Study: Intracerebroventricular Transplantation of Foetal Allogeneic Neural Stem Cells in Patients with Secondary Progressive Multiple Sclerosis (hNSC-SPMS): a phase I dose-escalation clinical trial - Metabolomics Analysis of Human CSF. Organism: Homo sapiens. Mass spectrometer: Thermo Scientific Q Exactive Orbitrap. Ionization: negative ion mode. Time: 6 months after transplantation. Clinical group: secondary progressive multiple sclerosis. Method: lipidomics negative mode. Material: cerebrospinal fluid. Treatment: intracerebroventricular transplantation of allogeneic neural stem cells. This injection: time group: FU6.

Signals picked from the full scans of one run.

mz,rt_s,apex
466.1113,57,8.1e3
372.0658,58,8.7e3
214.1084,58,8.4e3
256.1303,58,8.0e3
319.1777,58,7.8e3
129.0545,58,7.3e3
189.0663,58,6.7e3
151.0603,59,9.2e3
237.1608,59,7.7e3
251.1151,59,7.8e3
202.1444,59,7.8e3
303.1829,60,1.2e4
498.0933,60,7.6e3
210.0880,60,7.3e3
351.0162,60,7.6e3
179.0706,60,7.2e3
221.0929,60,8.3e3
318.1826,60,7.9e3
164.0901,60,7.5e3
213.0777,60,7.1e3
269.1873,60,6.7e3
304.1670,61,9.9e3
315.1928,61,8.2e3
232.1553,61,7.5e3
218.9988,61,7.4e3
156.0768,61,7.0e3
223.1335,61,1.7e4
195.1384,61,1.0e4
189.0067,61,9.7e3
222.0882,61,8.5e3
207.0771,61,8.3e3
249.1438,61,7.9e3
299.1514,61,7.0e3
255.0547,62,1.4e4
375.0247,62,1.2e4
298.1773,62,1.0e4
671.1001,62,9.2e3
179.0558,62,8.7e3
204.1236,62,7.8e3
374.9925,62,7.4e3
189.9789,62,9.0e3
255.1249,62,6.9e3
172.0872,63,8.1e3
159.9747,63,6.8e3
183.1382,63,8.3e3
229.1553,63,8.1e3
189.0663,63,7.9e3
194.9811,63,7.9e3
177.9674,63,7.7e3
181.0975,64,7.7e4
183.1020,64,1.1e4
320.1981,64,1.0e4
237.9925,64,9.3e3
327.1928,64,8.5e3
225.1604,65,1.8e4
235.9785,65,1.5e4
201.0614,65,1.5e4
253.1196,65,9.8e3
129.0544,65,9.3e3
140.0706,65,7.3e4
200.1284,65,1.7e4
203.1184,65,1.1e4
522.0834,65,8.4e3
213.0778,65,8.2e3
157.1224,66,6.8e4
278.1509,66,2.2e4
127.0501,66,1.3e4
288.1819,66,1.3e4
282.1827,66,1.1e4
436.2060,66,9.6e3
158.0352,66,9.1e3
238.6727,66,6.0e4
125.0708,66,3.0e4
140.0818,66,1.9e4
185.1286,66,1.4e4
184.0095,66,1.2e4
128.0340,66,9.9e3
140.0705,66,7.3e4
222.1244,66,7.1e4
223.6773,66,3.3e4
158.9381,66,3.0e4
144.0655,66,2.3e4
195.0771,66,1.8e4
233.1405,66,1.5e4
142.0863,66,1.4e4
134.0600,66,1.3e4
270.1360,66,1.3e4
135.0440,66,1.0e4
129.0445,66,9.9e3
152.0899,66,9.2e3
141.0523,66,7.9e3
137.0708,67,1.0e5
150.0662,67,9.7e4
190.0978,67,8.6e4
157.1224,67,8.0e4
239.4441,67,7.3e4
179.0818,67,5.3e4
262.1560,67,4.6e4
165.0660,67,4.6e4
225.1241,67,4.1e4
